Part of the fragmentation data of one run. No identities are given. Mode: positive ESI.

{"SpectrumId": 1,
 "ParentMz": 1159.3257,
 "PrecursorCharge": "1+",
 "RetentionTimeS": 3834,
 "ms2": [[372.1005, 100.0], [429.0441, 91.6], [1112.3851, 76.0], [1076.3813, 57.0], [503.2292, 50.0], [980.0475, 47.6], [341.0056, 44.2], [1079.9495, 42.9], [445.0797, 40.6], [373.0842, 40.5], [326.9292, 39.3], [280.9631, 38.0], [430.2537, 37.9], [1014.2418, 36.5]]}

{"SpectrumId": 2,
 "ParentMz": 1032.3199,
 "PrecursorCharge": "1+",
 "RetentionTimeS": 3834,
 "ms2": [[237.0790, 100.0], [239.0757, 82.2], [238.0792, 44.6], [240.0768, 19.4], [241.0704, 10.4], [223.0649, 8.1], [1017.2315, 6.7], [140.8567, 6.2], [674.6796, 5.4], [507.2168, 5.3], [522.2208, 5.2], [104.9019, 5.2], [225.0587, 5.0], [457.9421, 4.8]]}

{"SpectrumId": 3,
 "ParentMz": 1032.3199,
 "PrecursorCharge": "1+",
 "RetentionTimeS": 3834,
 "ms2": [[983.2759, 100.0], [1032.3121, 62.4], [982.4283, 13.7], [238.9971, 3.1], [237.0127, 2.9], [983.9327, 2.9], [237.9832, 2.4]]}

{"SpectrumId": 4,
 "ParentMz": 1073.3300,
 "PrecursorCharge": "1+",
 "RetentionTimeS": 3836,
 "ms2": [[371.0901, 100.0], [447.1151, 72.1], [372.0954, 64.9], [445.1115, 55.1], [373.1284, 47.3], [355.0555, 45.0], [430.1262, 42.7], [266.9985, 36.1], [357.1082, 36.0], [446.1418, 35.0], [356.0807, 34.7], [431.1419, 32.4], [448.1675, 27.9], [268.0159, 26.3]]}

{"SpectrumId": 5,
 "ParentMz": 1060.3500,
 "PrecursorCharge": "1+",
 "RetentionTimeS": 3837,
 "ms2": [[1041.9110, 100.0], [835.7281, 84.9], [776.7145, 77.2], [888.9867, 62.2], [1015.0544, 43.6], [1043.0935, 43.0], [965.4364, 39.6], [1003.7374, 37.1], [979.0693, 37.1], [969.1809, 34.7], [428.3768, 33.4], [964.4185, 33.0], [803.5851, 32.3], [1000.9061, 32.0]]}

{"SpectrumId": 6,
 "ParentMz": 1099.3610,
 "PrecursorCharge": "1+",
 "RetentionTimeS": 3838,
 "ms2": [[1082.0149, 100.0], [1082.9167, 61.9], [1015.7512, 25.9], [503.1611, 25.7], [1039.9534, 20.6], [1065.0128, 20.1], [445.1216, 16.6], [1023.3484, 15.5], [1055.0414, 14.6], [372.0889, 13.8], [519.2151, 13.8], [1046.8192, 13.0], [836.6802, 12.6], [1024.2894, 12.5]]}

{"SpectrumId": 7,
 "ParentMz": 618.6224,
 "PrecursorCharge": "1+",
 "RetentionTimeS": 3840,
 "ms2": [[264.2689, 100.0], [282.2794, 21.3], [252.2688, 13.7], [250.2531, 3.1], [354.3733, 2.8]]}

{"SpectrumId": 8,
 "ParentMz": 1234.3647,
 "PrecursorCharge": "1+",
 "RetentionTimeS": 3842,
 "ms2": [[1186.3335, 100.0], [1217.2833, 85.9], [430.1359, 38.4], [429.1417, 34.3], [503.9086, 32.8], [1218.0740, 32.3], [846.7023, 26.3], [325.1270, 22.4], [981.5757, 21.2], [469.3863, 19.2], [267.1051, 19.2], [933.3044, 18.1], [1178.9703, 18.1], [1175.1381, 17.5]]}

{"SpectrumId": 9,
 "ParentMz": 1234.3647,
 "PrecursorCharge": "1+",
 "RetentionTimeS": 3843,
 "ms2": [[1185.2585, 100.0], [1216.3662, 45.9], [429.2262, 36.3], [1199.4280, 25.9], [355.0775, 17.4], [1202.3887, 12.2], [503.2685, 10.4], [827.8068, 9.3], [1217.2611, 9.2], [1003.8931, 8.4], [1054.3268, 8.4], [1206.3655, 8.2], [371.2979, 8.1], [900.4834, 8.0]]}

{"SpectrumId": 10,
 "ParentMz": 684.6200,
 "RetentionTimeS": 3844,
 "ms2": [[429.0662, 100.0], [579.5549, 33.4], [410.3378, 26.4], [411.3087, 25.9], [355.0184, 19.3], [551.5021, 18.1], [341.0156, 12.9], [384.3023, 11.8], [409.3395, 11.1], [385.2890, 10.9], [666.7263, 9.9], [667.6046, 9.5], [578.5911, 8.9], [430.0391, 7.7]]}

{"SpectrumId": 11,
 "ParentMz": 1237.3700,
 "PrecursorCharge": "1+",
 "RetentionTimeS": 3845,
 "ms2": [[1188.2570, 100.0], [1202.3641, 35.3], [355.0603, 17.1], [431.2286, 14.7], [1219.2714, 14.4], [1186.8457, 10.3], [1205.6786, 9.8], [341.1194, 9.3], [429.0601, 8.9], [503.3873, 7.7], [1176.0076, 6.9], [356.0888, 6.8], [281.0569, 6.5], [504.2556, 6.4]]}

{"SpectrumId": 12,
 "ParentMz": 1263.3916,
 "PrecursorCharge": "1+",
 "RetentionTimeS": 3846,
 "ms2": [[355.1865, 100.0], [429.1404, 90.9], [503.1670, 70.4], [1201.4357, 70.4], [504.1886, 56.3], [281.0345, 41.5], [430.1993, 30.9], [431.1733, 30.5], [343.0159, 28.3], [283.1007, 26.0], [501.2292, 25.5], [1187.0005, 22.6], [1188.1277, 22.0], [577.1797, 21.3]]}

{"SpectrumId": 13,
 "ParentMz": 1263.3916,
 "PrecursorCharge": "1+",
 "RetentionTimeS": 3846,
 "ms2": [[429.1610, 100.0], [355.1591, 77.8], [430.0724, 69.4], [341.1482, 61.4], [503.1603, 55.2], [504.2122, 47.9], [1186.3672, 34.1], [356.1176, 29.2], [1200.1868, 19.7], [1200.9955, 15.1], [577.1414, 14.4], [282.0483, 13.6], [1039.2423, 12.7], [342.0929, 10.9]]}

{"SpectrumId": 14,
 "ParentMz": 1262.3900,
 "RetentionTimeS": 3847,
 "ms2": [[429.1343, 100.0], [355.1560, 93.6], [503.2451, 47.5], [341.0543, 40.0], [1185.3610, 36.6], [281.0460, 20.8], [325.0244, 18.4], [577.2703, 16.1], [1199.9812, 12.4], [371.1804, 12.0], [267.0122, 11.7], [1199.3093, 10.9], [622.3453, 9.7], [369.1976, 9.3]]}

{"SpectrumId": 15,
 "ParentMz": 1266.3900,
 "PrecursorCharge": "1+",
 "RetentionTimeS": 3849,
 "ms2": [[429.1356, 100.0], [430.1642, 85.0], [505.2270, 69.8], [1189.4164, 64.0], [281.2685, 55.9], [1203.3762, 49.9], [354.9971, 48.0], [431.1217, 46.3], [284.0574, 37.9], [356.0571, 34.1], [728.5531, 32.8], [504.0943, 31.1], [503.2972, 30.7], [283.0374, 25.9]]}

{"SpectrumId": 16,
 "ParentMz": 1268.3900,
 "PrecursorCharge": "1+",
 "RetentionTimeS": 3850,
 "ms2": [[1205.2650, 100.0], [1208.1597, 41.5], [340.9677, 38.6], [1196.1201, 31.6], [1157.4265, 28.2], [1005.9828, 27.4], [895.1362, 24.6], [431.1057, 23.9], [357.0397, 22.2], [507.0248, 21.5], [708.5671, 20.9], [433.1635, 18.5], [448.1169, 18.2], [793.3857, 17.3]]}

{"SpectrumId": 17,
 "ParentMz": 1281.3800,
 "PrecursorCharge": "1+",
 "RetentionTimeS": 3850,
 "ms2": [[1273.1248, 100.0], [949.4094, 92.6], [1263.1539, 84.4], [1249.7391, 71.2], [839.6232, 67.9], [1194.8301, 66.1], [1071.8717, 53.2], [1065.3351, 52.8], [1221.8091, 52.7], [798.7794, 50.8], [598.4287, 48.1], [1221.0769, 47.5], [402.9672, 45.6], [1041.3988, 42.6]]}

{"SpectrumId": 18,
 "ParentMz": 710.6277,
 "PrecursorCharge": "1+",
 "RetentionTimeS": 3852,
 "ms2": [[665.4532, 100.0], [577.5665, 16.6], [664.6381, 12.3], [439.3519, 10.3], [411.2930, 10.2], [693.6300, 9.6], [410.3287, 8.1], [438.4133, 7.8], [576.5673, 4.6], [647.5844, 4.6], [692.7111, 4.4], [437.4382, 3.9], [409.3462, 3.7], [609.5020, 3.2]]}

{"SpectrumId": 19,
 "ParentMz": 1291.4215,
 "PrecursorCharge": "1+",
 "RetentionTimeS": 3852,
 "ms2": [[1233.3237, 100.0], [1126.3551, 70.6], [1129.5585, 68.3], [1064.2185, 67.8], [1259.4862, 67.3], [1273.2499, 64.6], [1275.3251, 60.2], [1068.9613, 47.2], [901.5428, 43.6], [1229.8256, 43.4], [359.2287, 39.3], [959.8398, 32.5], [1142.7943, 21.6], [1232.3859, 20.8]]}

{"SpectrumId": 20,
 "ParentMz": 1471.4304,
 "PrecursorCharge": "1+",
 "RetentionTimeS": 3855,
 "ms2": [[873.5497, 100.0], [1416.9363, 26.8], [870.4443, 26.3], [1415.9120, 24.7], [855.7662, 13.3], [1191.9714, 9.8], [355.1882, 8.6], [871.6903, 6.9], [341.0325, 4.7], [851.4589, 3.2]]}

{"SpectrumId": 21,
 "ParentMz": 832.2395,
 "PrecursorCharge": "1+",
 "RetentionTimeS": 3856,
 "ms2": [[355.0700, 100.0], [299.0620, 43.4], [221.0843, 40.3], [281.0513, 34.8], [149.0449, 31.6], [285.0097, 25.2], [359.0287, 24.4], [415.0369, 21.1], [225.0430, 18.2], [341.0182, 17.3], [239.0949, 17.2], [344.9765, 9.6], [400.9847, 8.7], [167.0554, 6.4]]}

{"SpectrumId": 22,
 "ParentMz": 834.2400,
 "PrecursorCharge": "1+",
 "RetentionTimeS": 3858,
 "ms2": [[149.0450, 100.0], [221.0844, 72.6], [285.0098, 69.4], [299.0621, 68.5], [355.0703, 58.2], [281.0515, 55.3], [225.0431, 42.1], [357.0680, 38.4], [239.0951, 35.0], [359.0291, 30.9], [356.0709, 30.5], [301.0591, 26.7], [287.0070, 25.8], [300.0627, 24.3]]}

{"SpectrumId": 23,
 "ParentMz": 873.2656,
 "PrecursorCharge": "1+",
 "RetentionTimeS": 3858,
 "ms2": [[813.6031, 100.0], [814.6646, 91.3], [599.5754, 35.9], [854.6705, 25.7], [829.6620, 19.3], [856.4813, 13.8], [184.2253, 12.5], [855.5696, 12.3], [809.7632, 12.0], [694.0416, 10.8], [837.6792, 9.9], [355.1653, 9.8], [432.2910, 9.8], [812.8148, 9.5]]}

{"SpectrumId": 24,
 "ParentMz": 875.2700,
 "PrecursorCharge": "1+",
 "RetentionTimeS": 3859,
 "ms2": [[733.7919, 100.0], [831.6881, 90.0], [832.6531, 73.9], [734.6693, 57.4], [815.4617, 12.2], [690.7856, 12.1], [834.9131, 6.9], [601.5706, 6.2], [639.4471, 6.0], [822.6595, 5.5], [550.2770, 4.7], [811.9623, 4.6], [857.8970, 4.6], [712.7233, 4.4]]}

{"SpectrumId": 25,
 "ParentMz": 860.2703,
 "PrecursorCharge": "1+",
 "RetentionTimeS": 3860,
 "ms2": [[355.0870, 100.0], [801.5598, 92.6], [800.6780, 68.6], [674.5264, 64.5], [675.6586, 36.4], [503.2499, 31.5], [842.2560, 30.6], [772.5425, 30.2], [815.2405, 27.1], [773.6821, 22.9], [208.0551, 22.9], [429.2333, 22.3], [221.1451, 18.6], [475.4960, 18.4]]}

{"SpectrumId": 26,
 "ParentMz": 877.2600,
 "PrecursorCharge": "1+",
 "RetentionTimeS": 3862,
 "ms2": [[736.7100, 100.0], [735.7271, 54.4], [833.7198, 24.7], [817.7532, 20.2], [859.6699, 19.8], [371.1437, 14.0], [858.8499, 13.1], [445.2684, 9.8], [355.0701, 9.3], [834.6538, 8.6], [603.5352, 7.7], [299.1185, 7.2], [757.6084, 7.0], [818.6046, 7.0]]}

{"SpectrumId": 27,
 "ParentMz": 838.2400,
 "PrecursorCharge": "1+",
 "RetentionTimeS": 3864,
 "ms2": [[654.6125, 100.0], [778.6061, 43.6], [146.9819, 39.5], [357.0681, 35.2], [358.0681, 24.4], [359.0658, 24.4], [149.0449, 21.9], [184.0733, 21.7], [301.0595, 15.3], [283.0485, 13.6], [356.0708, 13.0], [655.6287, 12.8], [221.0845, 12.1], [223.0809, 12.0]]}

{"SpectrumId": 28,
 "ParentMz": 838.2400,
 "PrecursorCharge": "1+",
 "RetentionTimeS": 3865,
 "ms2": [[778.6522, 100.0], [357.0296, 66.4], [779.5840, 51.3], [358.0312, 47.9], [359.0235, 47.0], [356.0635, 27.7], [838.2325, 20.8], [355.0456, 20.2], [283.0084, 17.0], [360.0271, 16.3], [507.1057, 12.4], [281.0257, 8.8], [283.9906, 8.2], [282.0025, 8.1]]}

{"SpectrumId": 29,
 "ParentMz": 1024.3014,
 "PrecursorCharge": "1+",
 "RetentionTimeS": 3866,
 "ms2": [[1006.0521, 100.0], [1006.8469, 93.9], [964.3488, 67.6], [417.4547, 64.5], [947.3839, 61.6], [965.7175, 42.0], [859.1863, 37.2], [949.9523, 37.1], [936.0660, 34.2], [835.7247, 30.9], [836.4929, 30.4], [773.5546, 28.7], [411.2786, 28.2], [319.1748, 27.7]]}

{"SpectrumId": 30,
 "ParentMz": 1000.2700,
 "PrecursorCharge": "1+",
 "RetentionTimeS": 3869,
 "ms2": [[237.0792, 100.0], [239.0760, 42.0], [238.0797, 36.1], [240.0746, 5.8], [223.0637, 5.2], [312.0994, 3.6], [752.1623, 3.4], [357.3989, 3.0], [259.8551, 2.8], [598.4570, 2.8], [876.4393, 2.6], [274.8153, 2.6], [662.8721, 2.5], [212.1370, 2.4]]}

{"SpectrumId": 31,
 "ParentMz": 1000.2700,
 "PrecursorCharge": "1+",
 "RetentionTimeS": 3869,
 "ms2": [[236.9855, 100.0], [239.0098, 74.0], [238.1160, 63.0], [313.0941, 17.8], [240.0535, 15.6], [356.0895, 15.2], [357.1171, 13.6], [312.0461, 12.0], [371.1664, 11.8], [838.8092, 11.7], [429.0633, 11.4], [387.1543, 11.2], [355.0154, 10.4], [373.0294, 9.6]]}

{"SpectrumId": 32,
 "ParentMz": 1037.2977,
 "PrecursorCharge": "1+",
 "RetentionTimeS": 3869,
 "ms2": [[1019.9756, 100.0], [976.1604, 68.8], [1020.8760, 68.7], [876.4513, 58.0], [908.5741, 51.2], [978.7579, 49.6], [429.1343, 45.4], [519.3769, 45.3], [963.9004, 44.5], [1007.9631, 43.8], [503.2921, 43.6], [977.1232, 41.7], [993.5078, 39.4], [1003.7385, 38.7]]}

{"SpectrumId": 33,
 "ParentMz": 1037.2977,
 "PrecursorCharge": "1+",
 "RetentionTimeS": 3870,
 "ms2": [[1019.9653, 100.0], [1019.0934, 78.4], [897.8011, 41.3], [934.8691, 40.4], [1021.1547, 35.3], [836.0288, 31.8], [707.2964, 31.1], [839.9749, 29.2], [854.8698, 28.3], [834.0049, 26.2], [994.0997, 25.4], [907.3899, 25.3], [786.2195, 25.1], [752.7374, 23.8]]}

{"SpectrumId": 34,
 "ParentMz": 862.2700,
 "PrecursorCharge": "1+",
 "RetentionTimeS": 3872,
 "ms2": [[355.2240, 100.0], [803.6434, 98.4], [802.6606, 92.9], [677.6505, 60.0], [798.8225, 33.9], [281.1279, 32.6], [587.4213, 30.2], [357.0750, 30.1], [355.9579, 28.1], [655.7045, 27.0], [282.2366, 23.9], [826.7512, 23.5], [800.2739, 23.4], [417.1823, 22.6]]}

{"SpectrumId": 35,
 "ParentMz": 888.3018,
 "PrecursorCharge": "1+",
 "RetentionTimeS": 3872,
 "ms2": [[705.5800, 100.0], [184.0731, 64.8], [146.9817, 63.0], [683.6013, 16.1], [207.9966, 9.8], [140.9082, 7.6], [803.8555, 7.2], [864.3235, 6.0], [422.1820, 6.0], [266.0302, 5.8], [363.8051, 5.5], [142.1296, 5.0]]}

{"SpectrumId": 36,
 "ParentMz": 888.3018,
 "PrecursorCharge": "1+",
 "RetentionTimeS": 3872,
 "ms2": [[829.5823, 100.0], [705.6559, 19.0], [828.8929, 13.3], [870.8430, 10.5], [869.9116, 9.8], [842.6816, 9.1], [589.5105, 7.8], [843.7494, 7.4], [825.8893, 6.9], [587.5107, 6.8], [801.4647, 5.8], [561.4396, 5.7], [827.5831, 5.3], [747.6360, 4.3]]}

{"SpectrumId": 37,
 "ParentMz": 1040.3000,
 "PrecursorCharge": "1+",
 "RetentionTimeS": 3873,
 "ms2": [[980.4033, 100.0], [1022.8113, 68.1], [836.6581, 40.6], [1021.8965, 38.3], [907.2712, 35.8], [977.8589, 34.4], [835.7048, 31.4], [991.4139, 29.0], [838.8347, 22.4], [994.1975, 21.2], [1023.4723, 20.2], [952.3727, 19.2], [908.7432, 19.0], [981.8654, 18.7]]}

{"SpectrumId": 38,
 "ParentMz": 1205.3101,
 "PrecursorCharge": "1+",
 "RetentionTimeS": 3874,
 "ms2": [[445.2379, 100.0], [429.1421, 91.1], [355.1794, 83.6], [446.2067, 61.5], [430.0341, 54.5], [371.2117, 47.1], [356.0802, 46.3], [341.1180, 42.6], [281.0716, 39.8], [1187.1060, 35.9], [504.2895, 35.3], [372.1254, 20.0], [1188.1642, 16.5], [756.9645, 16.1]]}

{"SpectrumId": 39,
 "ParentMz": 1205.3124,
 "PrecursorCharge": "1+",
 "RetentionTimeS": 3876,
 "ms2": [[355.2052, 100.0], [343.0510, 52.5], [445.0338, 51.2], [371.1264, 49.4], [356.0453, 48.0], [373.0707, 36.7], [341.0323, 36.5], [446.3594, 30.1], [372.0604, 30.0], [1108.9142, 28.2], [430.1204, 26.5], [600.4575, 25.6], [326.0742, 24.7], [267.0238, 22.9]]}

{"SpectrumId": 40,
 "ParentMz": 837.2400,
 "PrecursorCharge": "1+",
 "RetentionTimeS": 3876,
 "ms2": [[653.6038, 100.0], [654.6130, 50.7], [357.0675, 41.6], [777.5963, 34.9], [358.0677, 27.2], [149.0448, 23.6], [146.9817, 21.5], [221.0843, 17.9], [356.0699, 16.9], [778.6057, 16.2], [301.0589, 16.1], [359.0640, 15.8], [355.0692, 15.2], [287.0055, 11.7]]}

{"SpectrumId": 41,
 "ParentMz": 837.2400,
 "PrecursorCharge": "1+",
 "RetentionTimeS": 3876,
 "ms2": [[777.6738, 100.0], [778.6718, 69.9], [357.0790, 37.5], [358.0938, 30.2], [356.1194, 19.1], [359.0619, 14.7], [355.0910, 12.0], [652.6259, 7.4], [506.1701, 7.0], [283.0720, 6.6], [776.7139, 6.4], [360.0372, 6.3], [284.0755, 5.5], [432.1345, 5.2]]}

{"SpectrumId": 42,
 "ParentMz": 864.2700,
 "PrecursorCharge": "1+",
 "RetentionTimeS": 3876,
 "ms2": [[805.5804, 100.0], [681.7484, 23.7], [804.7174, 17.2], [806.3696, 12.5], [847.3162, 9.7], [821.9208, 9.7], [782.8420, 9.0], [818.7205, 8.5], [801.7914, 6.7], [845.9972, 6.2], [777.7040, 5.6], [709.5782, 5.6], [758.9232, 5.0], [784.4014, 4.9]]}

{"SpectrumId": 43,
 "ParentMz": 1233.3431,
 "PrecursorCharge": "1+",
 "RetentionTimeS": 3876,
 "ms2": [[445.0868, 100.0], [355.0974, 93.8], [1053.3414, 83.6], [430.0966, 81.9], [371.1301, 79.7], [429.1745, 78.7], [1215.0529, 78.5], [446.2334, 68.0], [356.0683, 46.1], [881.8795, 42.1], [573.7458, 41.1], [281.0854, 41.0], [1109.9257, 40.0], [1216.0936, 39.7]]}

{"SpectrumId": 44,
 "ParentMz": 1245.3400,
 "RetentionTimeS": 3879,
 "ms2": [[1227.3586, 100.0], [1209.2498, 82.8], [970.7374, 74.4], [1018.9156, 73.5], [777.8098, 68.5], [1089.8440, 68.2], [1202.4523, 67.0], [1186.3199, 65.7], [1157.7644, 50.8], [1228.0907, 49.3], [520.2882, 46.5], [728.1698, 41.6], [1163.9186, 38.4], [1201.7018, 37.2]]}

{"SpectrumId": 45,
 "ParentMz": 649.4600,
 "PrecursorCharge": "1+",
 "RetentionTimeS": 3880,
 "ms2": [[649.4652, 100.0], [442.2953, 10.5], [443.2984, 8.0], [348.1805, 5.0], [593.4021, 4.0], [441.2917, 3.7], [347.1771, 3.0], [349.1833, 2.1], [592.3984, 1.9], [386.2325, 1.5], [147.1167, 1.5], [189.1634, 1.1], [404.2435, 1.1], [387.2363, 1.0]]}

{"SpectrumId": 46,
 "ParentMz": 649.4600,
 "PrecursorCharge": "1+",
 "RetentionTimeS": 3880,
 "ms2": [[442.3080, 100.0], [443.3035, 50.6], [441.3065, 38.3], [593.4357, 31.3], [592.4493, 24.8], [386.2348, 9.0], [385.2244, 6.1], [387.2762, 5.8], [348.2582, 5.2], [347.2288, 4.1], [591.4425, 2.6], [536.4359, 2.5], [349.1707, 2.2]]}

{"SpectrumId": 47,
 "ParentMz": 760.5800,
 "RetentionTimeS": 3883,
 "ms2": [[183.9942, 100.0], [619.6250, 47.6], [743.6641, 13.1], [505.1544, 8.2], [742.7141, 7.2], [281.0232, 7.1], [463.4380, 6.5], [599.6327, 5.9], [431.1387, 4.5], [392.2888, 4.0], [283.0475, 3.8], [504.2335, 3.7], [282.0062, 3.5], [503.1488, 3.0]]}

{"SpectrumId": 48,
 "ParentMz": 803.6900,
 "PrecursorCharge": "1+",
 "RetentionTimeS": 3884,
 "ms2": [[184.0266, 100.0], [662.6638, 35.4], [785.7440, 24.7], [185.0180, 23.2], [760.6884, 11.2], [186.0229, 8.3], [784.9434, 6.7], [747.3153, 6.6], [759.6759, 6.3], [661.9026, 4.2], [679.7592, 3.1], [748.3704, 2.3]]}

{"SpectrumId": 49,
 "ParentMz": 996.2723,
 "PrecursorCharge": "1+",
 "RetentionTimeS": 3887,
 "ms2": [[236.9598, 100.0], [311.0273, 16.0], [354.9997, 11.9], [445.0644, 8.5], [371.0539, 8.5], [607.1669, 8.1], [429.0375, 7.7], [281.0187, 7.0], [459.0855, 7.0], [503.1177, 5.9], [533.2115, 5.7], [519.1437, 5.3], [207.1056, 5.3], [385.0326, 5.2]]}

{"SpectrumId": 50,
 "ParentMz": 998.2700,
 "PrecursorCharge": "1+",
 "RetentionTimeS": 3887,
 "ms2": [[237.0790, 100.0], [238.0797, 21.7], [239.0758, 16.2], [223.0635, 4.7], [168.0233, 2.8], [880.4539, 2.7], [969.9269, 2.7], [650.8351, 2.6], [344.3044, 2.6], [342.7826, 2.5], [508.9719, 2.4], [450.8528, 2.4], [309.7654, 2.4], [833.1690, 2.1]]}

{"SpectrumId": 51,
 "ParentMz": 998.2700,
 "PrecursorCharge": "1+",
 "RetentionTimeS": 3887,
 "ms2": [[237.0540, 100.0], [238.0486, 21.8], [239.0520, 19.2], [311.1426, 13.0], [431.1512, 7.2], [355.0890, 7.1], [281.0529, 6.8], [373.0915, 6.7], [429.1950, 6.6], [836.8521, 6.4], [505.2159, 5.9], [519.2416, 5.5], [371.1630, 4.9], [313.1223, 4.8]]}

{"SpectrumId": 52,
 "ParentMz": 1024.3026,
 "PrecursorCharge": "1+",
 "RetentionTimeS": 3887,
 "ms2": [[977.3986, 100.0], [1008.0137, 75.9], [237.0908, 64.3], [1008.9001, 44.5], [864.8383, 30.3], [965.9365, 25.3], [415.4433, 24.8], [836.8199, 23.4], [311.1688, 23.2], [633.9254, 21.2], [990.4574, 18.7], [938.0267, 17.1], [838.3636, 16.9], [391.3853, 16.6]]}

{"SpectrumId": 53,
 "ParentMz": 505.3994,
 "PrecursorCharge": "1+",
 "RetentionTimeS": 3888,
 "ms2": [[487.4330, 100.0], [460.2319, 63.0], [283.0656, 50.2], [281.1526, 32.4], [417.3141, 25.3], [282.1127, 21.8], [488.4215, 18.9], [489.1299, 18.8], [442.3492, 14.5], [445.3296, 11.8], [431.4581, 8.1], [496.9286, 7.9], [221.1983, 7.9], [447.2988, 7.8]]}

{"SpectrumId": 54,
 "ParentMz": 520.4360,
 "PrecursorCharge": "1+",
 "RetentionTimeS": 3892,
 "ms2": [[475.3757, 100.0], [502.5985, 18.4], [503.4118, 11.3], [504.1754, 4.7], [457.3712, 3.6], [390.2598, 3.5], [460.5009, 3.1], [501.4978, 3.0], [280.9893, 2.1], [439.3066, 2.0]]}

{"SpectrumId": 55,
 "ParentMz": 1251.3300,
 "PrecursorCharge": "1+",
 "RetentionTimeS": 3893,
 "ms2": [[1233.0298, 100.0], [1191.5508, 66.0], [1234.2135, 32.3], [727.2679, 31.5], [669.8406, 29.5], [1193.1071, 28.8], [327.0388, 25.1], [1079.7230, 23.4], [1022.9552, 22.8], [1137.0673, 20.7], [356.4143, 19.2], [567.2244, 17.8], [865.6240, 16.6], [1195.7985, 16.5]]}

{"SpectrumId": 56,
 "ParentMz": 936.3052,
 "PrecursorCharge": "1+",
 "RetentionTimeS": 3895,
 "ms2": [[237.0791, 100.0], [305.9807, 75.2], [306.9815, 25.3], [104.1072, 11.2], [311.0989, 7.0], [206.0553, 6.8], [221.0846, 5.8], [759.5940, 5.7], [106.8540, 4.3], [883.4177, 4.2], [141.8833, 3.7], [792.3815, 3.7], [626.6899, 3.7], [706.2122, 3.6]]}

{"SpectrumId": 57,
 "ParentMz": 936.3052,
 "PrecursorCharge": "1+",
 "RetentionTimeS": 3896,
 "ms2": [[236.9827, 100.0], [918.6174, 21.0], [305.9876, 14.7], [917.6760, 14.5], [311.1084, 12.9], [371.0468, 10.9], [445.1118, 8.0], [355.0910, 7.4], [459.1525, 6.9], [206.9386, 6.0], [900.6400, 5.8], [385.0629, 5.3], [607.1986, 4.7], [306.9396, 4.6]]}

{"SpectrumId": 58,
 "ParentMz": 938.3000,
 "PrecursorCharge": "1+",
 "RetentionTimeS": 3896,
 "ms2": [[236.9991, 100.0], [238.0215, 32.6], [239.0329, 23.2], [919.8257, 14.7], [920.7781, 13.5], [311.1557, 13.2], [305.9260, 12.9], [879.6937, 11.0], [880.6876, 9.0], [371.0896, 8.8], [207.0146, 7.4], [312.2714, 7.3], [341.1009, 6.6], [878.6661, 6.4]]}

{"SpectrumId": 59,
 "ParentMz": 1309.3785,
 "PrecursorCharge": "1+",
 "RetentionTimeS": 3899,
 "ms2": [[1261.2966, 100.0], [355.1461, 21.9], [1275.3486, 20.7], [429.1217, 18.3], [1292.1174, 12.9], [430.2136, 12.2], [1021.2860, 10.4], [1247.0702, 10.4], [801.8000, 8.9], [1050.9476, 8.7], [1293.0050, 8.2], [431.1524, 7.5], [365.3274, 7.4], [503.1973, 7.1]]}

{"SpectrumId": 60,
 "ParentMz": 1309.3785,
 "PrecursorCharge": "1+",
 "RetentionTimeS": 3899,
 "ms2": [[1260.3815, 100.0], [1274.2152, 61.7], [1259.7001, 60.4], [429.2446, 35.0], [503.1974, 35.0], [341.0518, 34.2], [430.1745, 30.2], [356.1340, 25.3], [1291.1379, 25.0], [355.1727, 24.2], [1018.1273, 22.3], [874.1707, 19.7], [1090.9641, 18.3], [445.2623, 17.5]]}

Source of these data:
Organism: Mus musculus
Mass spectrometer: LTQ Orbitrap Velos
This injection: time: 7 days; method: lipidomics LC-MS/MS positive mode, LTQ Orbitrap Velos; material: lung
Project: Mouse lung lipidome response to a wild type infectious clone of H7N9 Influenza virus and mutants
